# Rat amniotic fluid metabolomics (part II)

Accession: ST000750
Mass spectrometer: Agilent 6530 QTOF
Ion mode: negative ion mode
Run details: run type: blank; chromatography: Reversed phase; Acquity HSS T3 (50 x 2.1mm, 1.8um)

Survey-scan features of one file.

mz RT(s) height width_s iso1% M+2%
256.955 604 1.8e3 9 - -
652.281 604 1.4e3 5 53 -
537.268 606 4.9e3 4 32 39
145.087 607 3.5e3 6 - -
181.086 609 1.7e3 4 - -
193.051 611 1.6e3 5 - -
215.028 611 1.5e3 15 - -
902.452 613 6.5e3 7 57 23
166.924 613 1.5e3 25 - -
938.426 613 1.4e3 7 - -
257.010 614 1.5e3 25 - -
962.435 617 7.3e3 4 52 18
215.035 619 1.5e3 32 - -
231.033 620 1.4e3 30 - -
982.991 621 2.8e3 3 - -
261.134 624 2.8e3 5 - -
318.029 624 1.5e3 6 - -
269.150 625 5.5e3 6 16 -
188.072 625 2.8e3 5 - -
256.059 625 2.1e3 6 - -
425.146 625 2.4e3 5 - -
519.152 628 2.0e3 5 35 -
338.091 632 2.0e3 5 20 -
473.145 632 1.9e3 5 - -
259.021 633 1.6e3 21 - -
132.867 637 2.1e3 296 - -
205.051 638 1.5e3 7 - -
317.114 640 4.2e3 4 - -
581.294 641 3.8e3 5 29 34
774.823 642 5.2e3 4 81 -
363.180 644 1.5e3 5 - -
209.079 645 4.4e3 5 - -
397.151 645 3.1e3 15 - -
781.358 646 1.5e3 4 93 -
440.042 646 3.0e3 9 27 -
271.050 646 1.4e3 6 - -
175.021 648 2.8e3 13 - -
904.391 649 3.5e3 5 53 24
411.130 651 3.7e3 24 - -
157.086 652 1.5e3 7 - -
